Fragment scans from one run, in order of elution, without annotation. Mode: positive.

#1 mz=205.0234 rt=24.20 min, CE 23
m/z;intensità
73.880;9
162.186;9
205.023;100

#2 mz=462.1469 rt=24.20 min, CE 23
m/z;intensità
51.071;77
54.351;77
57.771;78
61.335;90
152.685;94
221.898;82
351.508;100

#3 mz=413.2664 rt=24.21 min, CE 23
m/z;intensità
98.001;31
103.028;25
161.112;26
224.007;24
228.965;40
268.154;28
379.819;28
413.266;100

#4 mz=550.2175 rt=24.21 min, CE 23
m/z;intensità
93.890;92
253.990;100
264.740;100
471.814;99

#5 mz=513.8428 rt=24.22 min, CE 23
m/z;intensità
81.971;100
95.025;99
172.162;95
292.214;95

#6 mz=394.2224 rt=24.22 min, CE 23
m/z;intensità
128.947;98
166.794;87
301.236;86
336.696;90
385.894;100

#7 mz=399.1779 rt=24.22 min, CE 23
m/z;intensità
91.912;2
103.890;2
202.066;4
234.755;2
305.273;2
313.748;2
399.178;100

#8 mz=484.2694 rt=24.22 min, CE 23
m/z;intensità
54.925;31
75.964;34
131.139;40
133.901;32
139.818;27
387.797;31
400.929;39
484.275;100

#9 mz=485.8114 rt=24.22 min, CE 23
m/z;intensità
108.991;54
116.952;49
117.037;53
120.940;60
124.010;50
157.944;52
191.128;61
202.089;100
213.176;53
320.153;55
468.311;55

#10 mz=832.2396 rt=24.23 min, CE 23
m/z;intensità
99.858;7
107.967;9
149.045;7
202.089;12
221.084;9
239.095;14
281.051;14
299.062;22
355.070;100
415.036;16
429.089;20
768.340;8
807.310;9

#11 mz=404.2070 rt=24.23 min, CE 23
m/z;intensità
119.951;50
143.910;58
153.084;52
191.097;51
202.089;100
233.161;60
267.864;53
293.800;54
294.360;64
399.108;50

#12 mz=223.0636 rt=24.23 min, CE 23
m/z;intensità
61.032;16
97.088;19
101.968;16
144.114;15
150.191;16
216.968;16
223.063;100

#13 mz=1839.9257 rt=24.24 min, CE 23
m/z;intensità
190.803;97
221.230;89
224.304;80
401.068;73
404.114;95
412.429;82
497.956;100
884.476;85
889.985;87
1388.028;85

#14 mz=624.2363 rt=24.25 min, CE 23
m/z;intensità
94.949;86
109.940;79
126.160;79
137.055;91
145.947;100
149.149;89
319.073;86
531.672;88
605.946;82

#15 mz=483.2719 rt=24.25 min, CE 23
m/z;intensità
189.195;8
256.018;9
401.750;9
483.271;100

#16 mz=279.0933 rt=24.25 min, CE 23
m/z;intensità
51.770;7
54.082;8
55.511;7
69.478;7
79.772;8
83.492;7
171.725;8
279.093;100

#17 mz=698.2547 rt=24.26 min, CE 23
m/z;intensità
73.999;61
94.097;73
221.084;86
248.230;69
295.103;100
297.869;66

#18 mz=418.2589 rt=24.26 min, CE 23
m/z;intensità
141.819;46
161.043;64
178.879;50
202.090;100
217.117;51

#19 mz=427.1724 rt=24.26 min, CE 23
m/z;intensità
72.914;16
142.074;18
202.090;34
261.734;19
284.244;20
393.683;18
427.172;100

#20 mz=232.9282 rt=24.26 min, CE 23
m/z;intensità
91.046;76
138.938;77
158.912;100
189.210;86

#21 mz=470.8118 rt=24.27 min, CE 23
m/z;intensità
94.958;73
142.859;81
156.043;75
248.238;82
340.910;81
346.232;74
401.325;91
467.333;100

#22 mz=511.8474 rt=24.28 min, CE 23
m/z;intensità
62.640;97
64.373;87
65.458;93
66.638;85
116.737;88
171.800;87
328.806;100
413.233;88

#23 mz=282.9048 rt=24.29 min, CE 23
m/z;intensità
127.072;87
189.143;89
193.947;93
207.001;100

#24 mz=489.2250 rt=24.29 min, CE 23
m/z;intensità
52.985;5
228.966;7
248.947;5
398.888;5
489.225;100

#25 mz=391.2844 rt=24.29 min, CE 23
m/z;intensità
63.958;75
72.995;95
118.144;86
202.146;86
251.118;100

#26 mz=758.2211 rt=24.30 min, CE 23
m/z;intensità
149.045;12
167.056;12
221.085;17
225.043;7
239.095;20
281.052;37
295.104;13
299.062;100
341.018;16
355.070;40
359.029;49
415.037;35
429.088;78
503.108;67

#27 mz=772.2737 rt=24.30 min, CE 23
m/z;intensità
107.967;64
202.089;100
225.072;56
239.096;49
295.102;48
321.780;51
324.839;59
482.025;47
738.117;49

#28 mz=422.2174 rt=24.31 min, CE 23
m/z;intensità
88.978;25
151.003;18
203.085;100
279.783;21
366.972;20
389.893;22

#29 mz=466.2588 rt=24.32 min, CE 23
m/z;intensità
55.332;68
86.409;82
103.177;78
114.030;74
129.582;89
228.963;97
250.386;86
364.841;100

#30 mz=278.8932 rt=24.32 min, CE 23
m/z;intensità
70.968;83
98.052;100
118.078;75
207.965;80
265.324;77

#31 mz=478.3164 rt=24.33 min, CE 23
m/z;intensità
61.041;65
99.857;58
201.111;63
202.090;100
225.136;54
228.963;84
228.976;62

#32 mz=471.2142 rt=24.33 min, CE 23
m/z;intensità
95.948;12
139.136;12
172.813;13
194.917;13
202.090;28
228.963;26
471.215;100

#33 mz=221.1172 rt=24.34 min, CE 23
m/z;intensità
90.977;31
193.123;5
202.077;30
221.117;100

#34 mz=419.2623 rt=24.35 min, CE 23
m/z;intensità
50.906;20
64.902;19
202.078;100
357.241;20

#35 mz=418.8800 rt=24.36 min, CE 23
m/z;intensità
53.025;13
72.090;15
82.004;13
84.053;17
202.078;100
203.084;18
208.921;17
228.968;18
311.879;14
372.933;15

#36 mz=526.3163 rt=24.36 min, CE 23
m/z;intensità
66.894;14
74.071;16
114.891;14
199.931;13
202.078;100
228.972;47
345.715;14

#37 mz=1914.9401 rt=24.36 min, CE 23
m/z;intensità
170.000;17
194.156;18
202.078;100
241.877;16
339.201;20
412.030;27
602.204;17
607.967;16
1242.939;21
1266.056;25

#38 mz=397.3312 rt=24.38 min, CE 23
m/z;intensità
55.999;79
172.928;70
228.965;78
359.402;61
384.315;73
397.330;100

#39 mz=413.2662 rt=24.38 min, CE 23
m/z;intensità
59.996;26
130.864;29
154.935;29
194.868;26
228.968;29
284.890;26
413.266;100

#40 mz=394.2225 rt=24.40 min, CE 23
m/z;intensità
58.622;87
63.459;89
73.888;100
74.201;95
77.245;79
85.446;100
100.147;93
107.279;89
118.440;84
138.477;83
153.273;92
177.214;93

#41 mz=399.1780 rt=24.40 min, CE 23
m/z;intensità
54.508;2
57.302;2
57.709;2
59.424;2
64.705;2
70.777;2
89.370;2
184.659;2
204.394;2
240.555;2
245.350;2
259.938;2
399.178;100

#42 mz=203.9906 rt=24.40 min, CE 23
m/z;intensità
87.955;13
161.045;14
168.049;15
203.991;100

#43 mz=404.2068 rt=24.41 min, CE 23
m/z;intensità
55.913;71
101.907;68
147.112;70
201.964;73
231.775;70
321.704;100

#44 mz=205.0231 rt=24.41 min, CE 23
m/z;intensità
63.082;7
88.978;12
157.942;7
205.023;100

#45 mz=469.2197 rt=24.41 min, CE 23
m/z;intensità
53.922;31
101.015;34
157.149;31
469.220;100

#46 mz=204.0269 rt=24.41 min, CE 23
m/z;intensità
88.978;19
118.115;17
126.142;19
134.000;18
142.976;19
159.800;19
169.928;17
204.027;100

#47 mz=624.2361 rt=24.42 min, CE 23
m/z;intensità
148.608;81
220.289;100
263.329;78
293.570;72
345.881;71
431.019;88

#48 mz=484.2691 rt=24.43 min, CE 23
m/z;intensità
53.905;32
70.008;31
86.025;29
161.174;28
352.254;28
376.351;30
401.903;29
484.276;100

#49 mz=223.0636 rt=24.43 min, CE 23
m/z;intensità
130.135;22
171.146;19
202.089;31
223.063;100

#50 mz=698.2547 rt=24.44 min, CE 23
m/z;intensità
125.943;86
158.952;75
278.216;87
299.062;99
327.169;78
369.120;89
428.260;84
624.115;100

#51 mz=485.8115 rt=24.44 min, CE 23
m/z;intensità
77.067;81
147.143;87
210.930;100
323.194;81
480.712;77

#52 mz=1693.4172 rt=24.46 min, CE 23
m/z;intensità
154.449;90
166.426;77
167.232;91
184.508;70
250.212;78
258.119;78
321.571;78
353.435;83
391.927;90
398.006;100

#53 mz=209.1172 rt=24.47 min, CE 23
m/z;intensità
135.080;70
209.117;100

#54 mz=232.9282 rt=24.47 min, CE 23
m/z;intensità
101.080;100
131.839;83

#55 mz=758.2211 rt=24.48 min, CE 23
m/z;intensità
149.045;13
202.089;9
221.085;15
225.043;9
239.095;18
281.051;29
299.062;100
341.019;14
355.070;37
359.028;29
415.036;33
429.055;9
429.089;61
503.107;55

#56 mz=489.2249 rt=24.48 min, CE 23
m/z;intensità
97.903;5
114.992;6
187.859;5
228.963;5
235.040;5
254.317;5
366.860;5
489.224;100

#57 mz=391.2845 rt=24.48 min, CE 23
m/z;intensità
99.968;71
223.215;74
228.966;100
291.062;74
360.983;83

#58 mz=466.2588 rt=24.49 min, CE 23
m/z;intensità
88.978;62
93.989;46
97.921;46
202.090;100
209.050;44
213.940;57
260.258;45

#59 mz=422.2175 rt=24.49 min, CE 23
m/z;intensità
97.098;85
143.056;79
246.894;91
382.305;100

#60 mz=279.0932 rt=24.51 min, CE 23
m/z;intensità
95.978;7
152.812;6
234.284;6
242.799;7
279.093;100

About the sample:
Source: Homo sapiens
MS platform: Thermo Orbitrap Exploris 240
Preparation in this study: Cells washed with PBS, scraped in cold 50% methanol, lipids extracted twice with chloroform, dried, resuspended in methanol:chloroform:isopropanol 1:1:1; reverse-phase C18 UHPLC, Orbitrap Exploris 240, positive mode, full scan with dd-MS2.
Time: 48 hours post infection
Material: cultured fibroblast cells
Strain: HFF-hTERT fibroblasts
Treatment: HCMV infection (TB40/E-GFP)
Dataset: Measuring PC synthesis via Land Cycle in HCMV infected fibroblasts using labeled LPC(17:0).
